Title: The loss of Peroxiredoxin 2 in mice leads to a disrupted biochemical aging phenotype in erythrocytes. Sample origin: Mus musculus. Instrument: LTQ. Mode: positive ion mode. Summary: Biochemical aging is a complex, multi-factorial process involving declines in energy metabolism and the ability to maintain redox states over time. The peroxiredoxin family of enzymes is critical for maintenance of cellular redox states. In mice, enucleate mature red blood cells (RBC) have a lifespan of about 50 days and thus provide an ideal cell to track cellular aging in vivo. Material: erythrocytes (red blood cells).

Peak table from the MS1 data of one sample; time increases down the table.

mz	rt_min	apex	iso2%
717.2	5.65	1.0e4	-
635.3	5.65	9.6e3	-
848.2	5.65	8.9e3	-
707.1	5.65	8.6e3	-
705.3	5.65	7.3e3	-
780.5	5.65	6.6e3	-
751.5	5.65	2.9e4	-
256.3	5.65	2.7e4	-
363.3	5.65	2.7e4	-
501.3	5.65	1.8e4	-
443.3	5.65	1.6e4	-
265.3	5.65	1.3e4	-
715.6	5.65	1.2e4	-
779.9	5.65	1.2e4	-
770.5	5.66	3.0e4	-
350.2	5.66	2.7e4	-
306.3	5.66	2.3e4	-
450.0	5.66	1.9e4	-
327.3	5.66	1.7e4	-
568.3	5.66	1.5e4	-
834.5	5.66	1.3e4	-
366.3	5.66	1.1e4	-
598.1	5.66	1.1e4	-
799.4	5.66	1.1e4	-
864.6	5.66	7.2e3	-
873.9	5.66	7.1e3	-
435.7	5.67	1.7e4	-
427.7	5.67	1.7e4	-
312.3	5.67	1.5e4	-
379.2	5.67	1.5e4	-
351.4	5.67	1.5e4	-
663.7	5.67	1.4e4	-
271.0	5.67	1.3e4	-
423.4	5.67	1.2e4	-
544.4	5.67	1.1e4	-
851.5	5.67	1.1e4	-
193.2	5.67	1.0e4	-
645.5	5.67	8.1e3	-
857.6	5.67	6.3e3	-
546.4	5.67	3.2e4	-
547.4	5.67	2.5e4	-
722.3	5.67	2.0e4	-
408.4	5.67	1.9e4	-
477.8	5.67	1.9e4	-
678.4	5.67	1.5e4	-
276.1	5.67	1.5e4	-
558.2	5.67	1.3e4	-
352.4	5.67	1.2e4	-
381.6	5.67	1.0e4	-
778.6	5.67	1.0e4	-
559.2	5.67	9.9e3	-
302.1	5.67	9.6e3	-
507.5	5.67	9.3e3	-
638.5	5.67	8.8e3	-
505.3	5.67	8.5e3	-
146.2	5.67	7.0e3	-
564.3	5.67	6.7e3	-
282.3	5.68	3.2e4	-
466.3	5.68	1.6e4	-
413.9	5.68	1.5e4	-
838.6	5.68	1.3e4	-
775.0	5.68	1.1e4	-
491.4	5.68	1.1e4	-
852.4	5.68	9.9e3	-
267.3	5.68	8.1e3	-
609.3	5.68	8.0e3	-
908.5	5.68	7.6e3	-
508.4	5.69	5.7e4	-
771.5	5.69	3.7e4	-
836.1	5.69	3.1e4	-
322.3	5.69	1.5e4	-
342.2	5.69	1.5e4	-
422.3	5.69	1.5e4	-
809.7	5.69	1.4e4	-
787.4	5.69	1.4e4	-
235.1	5.69	1.1e4	-
877.8	5.69	8.9e3	-
616.4	5.69	7.9e3	-
912.3	5.69	7.8e3	-
238.3	5.69	6.2e3	-
319.3	5.69	1.9e4	-
792.9	5.69	1.8e4	-
740.3	5.69	1.5e4	-
676.3	5.69	1.5e4	-
239.1	5.69	1.5e4	-
777.6	5.69	1.2e4	-
247.1	5.69	1.1e4	-
700.3	5.69	1.1e4	-
788.7	5.69	8.8e3	-
349.3	5.69	8.1e3	-
128.2	5.69	7.7e3	-
451.0	5.69	6.8e3	-
529.3	5.69	6.7e3	-
772.6	5.70	4.4e4	-
766.6	5.70	3.6e4	-
410.6	5.70	3.0e4	-
357.2	5.70	2.1e4	-
814.3	5.70	1.9e4	-
622.4	5.70	1.7e4	-
850.3	5.70	1.3e4	-
